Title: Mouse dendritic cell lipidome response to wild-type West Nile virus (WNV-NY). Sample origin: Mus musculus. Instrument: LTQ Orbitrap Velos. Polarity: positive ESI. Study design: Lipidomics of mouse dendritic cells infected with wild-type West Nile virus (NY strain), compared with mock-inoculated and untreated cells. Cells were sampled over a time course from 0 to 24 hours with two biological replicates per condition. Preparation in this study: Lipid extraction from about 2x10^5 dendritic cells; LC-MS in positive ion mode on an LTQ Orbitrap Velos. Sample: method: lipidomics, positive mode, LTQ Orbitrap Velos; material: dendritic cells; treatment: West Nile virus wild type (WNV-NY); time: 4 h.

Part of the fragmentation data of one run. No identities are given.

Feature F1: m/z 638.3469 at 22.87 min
strong (>30%): 582.2520
medium (5-30%): 393.0906 394.0945 525.1852 526.1888 581.2480
weak (<5%): 337.0273

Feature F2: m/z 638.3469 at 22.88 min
strong (>30%): 582.2678
medium (5-30%): 581.3156 621.3458
weak (<5%): 526.2482

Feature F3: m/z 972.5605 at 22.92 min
strong (>30%): 352.3101 643.3300 745.6539 775.4679 912.8408 916.4873 954.8033 955.7500
medium (5-30%): 306.1816 482.6554 569.5331 586.3291 591.6031 602.4253 605.6735 609.2513 654.3618 657.0105 663.4607 684.2554 694.5111 698.2242 723.3098 728.2852 744.4812 750.6353 763.5977 765.4285 801.5884 840.8794 873.3174 899.3523 910.6841 928.4435 935.5762 956.5872

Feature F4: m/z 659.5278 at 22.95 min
strong (>30%): 172.0698 346.2391 375.2998 642.5442
medium (5-30%): 155.0628 183.1689 236.1550 262.0881 337.1303 352.9806 447.3395 453.2045 465.5436 488.3576 489.2378 491.4767 500.5292 503.3570 511.3751 515.9656 517.2905 546.1647 555.5300 559.5206 597.3138 598.5715 601.4104 602.4001 603.4560 604.4011 615.0915 623.9235 624.5516 631.4012 640.1748 651.5464

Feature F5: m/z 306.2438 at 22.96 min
strong (>30%): 164.1208 194.1097 198.2135 246.2372 288.3400
medium (5-30%): 133.1424 149.1819 169.1467 174.1306 175.1282 178.1661 179.1512 204.1991 205.2592 208.0783 218.2377 221.2194 222.0945 247.2114 248.0783 250.2316 260.2808 261.2860 264.0594 268.1220 271.2882 274.3206 287.2509 297.7845
weak (<5%): 81.0667 138.1287 140.1289 151.9058 190.1569 266.0818

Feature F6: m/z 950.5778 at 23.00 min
strong (>30%): 233.0367 291.1640 329.1925 347.0921 405.2529 407.3502 465.2838 518.2510 523.3954 697.5886 755.5579 823.1223 869.6152 886.6920 901.8002 932.8832 933.7605
medium (5-30%): 215.1090 231.1783 250.3067 271.2724 289.2478 293.3496 348.0119 389.1283 421.1555 561.4118 564.4441 639.3401 677.5765 695.4790 705.9407 773.4507 811.7064 836.6432 918.6946

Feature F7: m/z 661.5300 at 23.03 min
strong (>30%): 382.2871 460.3694 489.5167 490.4395 561.3328 605.2584 625.3952 629.2800 643.3047 644.3644 652.7032
medium (5-30%): 172.0594 206.0298 216.9438 220.1736 262.1224 266.1371 291.2875 334.0502 348.2347 364.2610 366.1809 376.3602 455.1428 507.2395 509.3118 519.3505 547.4683 562.8367 584.7455 587.3638 589.2884 601.2604 603.1545 626.4770 630.3433

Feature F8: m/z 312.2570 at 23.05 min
strong (>30%): 294.2062
medium (5-30%): 155.0805 172.0859
weak (<5%): 123.0706 140.1099

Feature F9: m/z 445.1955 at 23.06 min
strong (>30%): 445.1947
medium (5-30%): 147.1184 215.1454 223.0543 257.0367 271.2086 279.1175 333.0684 389.1316
weak (<5%): 111.0218 121.1025 147.0220 156.9830 159.0822 163.0535 163.1132 175.0538 177.0695 193.0434 193.0647 197.1344 205.0434 213.1660 239.0255 241.0650 241.1978 243.1772 297.1282 335.1806

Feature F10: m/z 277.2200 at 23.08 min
strong (>30%): 165.0897
medium (5-30%): 109.1384 133.0400 179.0760 207.0601 221.0115 241.1350 259.1695 260.1446
weak (<5%): 95.0681 113.1049 147.0775 151.0434 155.0469 193.0818 231.2273

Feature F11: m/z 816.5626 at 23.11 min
strong (>30%): 433.3590 448.3927 588.4639 591.7455 669.6962 700.7524 741.4410 759.3248 781.5281 798.4004 799.4939 807.9639
medium (5-30%): 283.2015 330.3045 404.0475 429.2906 437.2854 479.3972 513.6964 559.3908 561.5316 611.9238 627.5106 631.7756 638.1523 642.1932 663.4309 684.3278 697.5314 727.3638 734.2811 757.6044 761.3093 766.5663 769.8180 772.6011

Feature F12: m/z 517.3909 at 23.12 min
strong (>30%): 517.3909
medium (5-30%): 121.0648 133.0870 134.0908 219.9566 260.7973 330.8922 353.1903 360.2152

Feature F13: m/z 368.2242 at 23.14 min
strong (>30%): 91.0555 96.9936 127.0132 166.0638 181.0876 228.0931 240.2701 312.0055 340.2174
medium (5-30%): 95.0863 119.0877 121.1021 177.0946 187.1967 210.0924 219.1401 276.2283 296.0425 311.0001

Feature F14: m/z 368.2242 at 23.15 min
strong (>30%): 181.0338 209.0429 210.0700
medium (5-30%): 96.9797 166.0535 226.0585 254.1036 313.0569 322.1122 350.4091 351.4096 366.2283
weak (<5%): 180.1506 208.2185 327.2086

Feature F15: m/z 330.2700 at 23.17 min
strong (>30%): 312.3109 313.2208
medium (5-30%): 84.0836 120.0744 175.0725 238.2491 253.0054 254.0701 255.2790 269.2685 270.2185 285.3494 288.2181 295.2589 296.2971 298.2242
weak (<5%): 153.1041 185.2005 190.0433 199.0150 203.1958 214.1071 256.2596 267.2964 268.2825 275.1191 284.2246 321.8586

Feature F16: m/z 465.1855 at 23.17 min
strong (>30%): 213.0544 259.0159
medium (5-30%): 113.0010 117.0112 147.0221 165.0329 183.0435 195.0437 229.0049 409.1219
weak (<5%): 179.0485 210.9935 447.1743

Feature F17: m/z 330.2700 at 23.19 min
strong (>30%): 312.2641
medium (5-30%): 84.0570 102.1422 120.1490 253.0330 255.0875 269.2047 270.2863 274.2276 285.2655 313.2691
weak (<5%): 108.0716 185.1582 231.0226 238.2934 241.1111 254.0555 256.1656 289.2133 294.2585 295.3023 296.2747 299.3720 302.3478

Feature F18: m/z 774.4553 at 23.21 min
strong (>30%): 390.2626 621.4474 690.4955 697.3820 733.4960 739.7352 742.4664 743.4528 756.9174 757.6383 758.4888
medium (5-30%): 172.1421 339.1276 381.9125 385.4028 422.2505 445.2387 447.3542 459.5161 464.2402 508.3413 519.3335 531.6078 587.4996 630.3580 678.2706 701.5342 715.6235 716.6010 736.4480 747.1560 751.6364 755.8591 759.3885 763.1818 765.4568

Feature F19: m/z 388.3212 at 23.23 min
strong (>30%): 332.0807 333.1169 371.2386
medium (5-30%): 119.1200 148.9517 176.9939 180.2077 186.1424 204.0976 208.1261 222.9845 229.2022 230.0804 241.2652 258.2134 261.1902 278.8785 286.3538 313.0830 314.2920 316.2276 328.1455 329.2523 331.0958 334.1874 343.3790 356.1638 370.2190 372.4103
weak (<5%): 325.3614 353.2145 361.9902

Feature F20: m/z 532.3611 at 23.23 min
strong (>30%): 375.1760 431.2390 487.3020
medium (5-30%): 532.3583

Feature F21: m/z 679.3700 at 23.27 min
strong (>30%): 623.3815 630.4401 661.4433 662.4578
medium (5-30%): 220.0657 238.1861 265.1601 280.0360 371.3568 382.1558 383.4004 429.3633 471.3814 473.2988 476.3814 477.4818 480.3501 481.2683 506.7237 508.6753 509.3785 517.4412 537.3197 548.1343 549.3787 551.5664 581.7762 592.5015 593.3998 597.4564 607.4854 619.7234 621.3300 632.7691 641.5461 670.5543

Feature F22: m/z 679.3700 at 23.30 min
strong (>30%): 621.4799 623.4480 647.3624 661.6739 662.5467 679.3643
medium (5-30%): 194.1687 220.1037 327.1972 352.2355 382.2534 423.2374 435.3986 444.2786 459.2127 476.4149 480.5201 505.3477 518.5508 521.3276 529.3848 533.3275 570.4336 591.3182 592.7431 595.2282 603.5216 605.3218 607.4326 619.5195 630.5963 631.6024 643.4406 649.3792 658.7170 670.5357

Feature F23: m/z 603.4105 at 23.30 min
strong (>30%): 239.0251
medium (5-30%): 104.1078 111.9012 140.1049 223.0542 243.0177 381.4062 389.1317 459.2568 500.9951 541.9062 549.5311 555.6358 580.3389

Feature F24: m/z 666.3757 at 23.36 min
strong (>30%): 509.1902 621.3164
medium (5-30%): 271.2082 279.1172 335.1803 453.1270 565.2538
weak (<5%): 223.0544 433.1581

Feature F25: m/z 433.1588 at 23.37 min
strong (>30%): 433.1586
medium (5-30%): 147.1183 245.0000 321.0320 377.0955
weak (<5%): 91.0554 98.9853 133.1025 151.0170 154.1243 159.0824 161.1342 163.0171 171.1511 189.1656 210.9519 215.1454 223.0543 226.9891 279.1173

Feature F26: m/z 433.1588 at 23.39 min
strong (>30%): 279.0670 320.9889 377.0660
medium (5-30%): 215.1778 222.9952 244.9356 335.1851 415.2715 416.3517
weak (<5%): 159.0095 323.0112 378.1112 394.3908

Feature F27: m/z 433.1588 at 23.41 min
strong (>30%): 320.9951 377.1167
medium (5-30%): 215.1182 223.0272 245.0242 279.1057 335.1783 377.7254 415.3053 416.3161
weak (<5%): 226.9904 322.9648 376.2486

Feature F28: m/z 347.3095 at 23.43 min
strong (>30%): 329.2400 347.3134
medium (5-30%): 291.2092 330.2137 331.3900
weak (<5%): 287.2497 301.2510 311.2578 319.3645

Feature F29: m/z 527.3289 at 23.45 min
strong (>30%): 191.1418 398.1725 454.2542 510.3389
medium (5-30%): 135.0284 453.4533 509.6855
weak (<5%): 149.0712 508.6875

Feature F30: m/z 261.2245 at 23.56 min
strong (>30%): 243.1422
medium (5-30%): 121.0962 135.0566 149.0947 161.0953 163.1026 173.1151 177.1272
weak (<5%): 147.1495 159.0575 175.1193 187.1022 201.1368 215.1801 233.2271

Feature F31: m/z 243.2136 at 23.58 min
strong (>30%): 147.0682 159.1085 161.1251 173.0978 187.1429 201.1799 215.1248
medium (5-30%): 109.1472 121.1315 123.1438 131.0210 133.1652 135.1561 145.0716 149.1723 163.1745 171.1034 175.1138 225.2638
weak (<5%): 119.1479

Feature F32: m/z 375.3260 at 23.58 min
strong (>30%): 263.0496 319.1126

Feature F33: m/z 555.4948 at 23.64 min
strong (>30%): 538.4272
medium (5-30%): 261.2668 278.2287 499.2616 520.4919 521.6031 537.4582
weak (<5%): 304.2895 326.1993 360.0689 442.4307 471.3141 497.4508 546.9137

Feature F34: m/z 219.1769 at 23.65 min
strong (>30%): 135.1640 163.1477
medium (5-30%): 107.1190 121.1115 137.1264 140.9538 149.0729 159.1344 173.1727 177.2179 191.2369 203.0925
weak (<5%): 145.1198 161.1929

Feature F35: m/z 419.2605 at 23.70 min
strong (>30%): 265.2453
medium (5-30%): 154.9445 247.1845 401.2532
weak (<5%): 363.1866 373.3149

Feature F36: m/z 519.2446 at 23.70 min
strong (>30%): 104.1082 459.2535 460.2565
medium (5-30%): 105.1114 146.9834

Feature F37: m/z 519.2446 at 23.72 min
strong (>30%): 459.3032 460.2980 501.3840 502.3783
medium (5-30%): 194.1841 354.3186 397.4774 451.1483 457.4465 461.3119 462.2712 463.1428 477.2866 483.5081 487.3084 488.4563 500.4643 510.4205
weak (<5%): 177.1276 241.2109 297.2006 318.2047 325.3466 361.4057 432.2759 446.5254 503.2704 511.5440 512.6244

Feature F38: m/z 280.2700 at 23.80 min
strong (>30%): 245.2365 263.2637
medium (5-30%): 244.2209 262.2801
weak (<5%): 165.1610

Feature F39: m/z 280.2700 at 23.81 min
strong (>30%): 245.2007 263.2087
medium (5-30%): 244.1860 262.2131
weak (<5%): 165.1124 263.8694

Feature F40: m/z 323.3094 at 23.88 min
strong (>30%): 278.2416 305.2153
medium (5-30%): 123.0721 151.1143 193.1661 207.1408 225.2109 249.1510 251.2334 263.2725 265.2686 267.2190 282.1426 287.2046 295.3626 306.2887
weak (<5%): 165.0774 213.1459 217.2162 227.1745 259.2745 269.3316
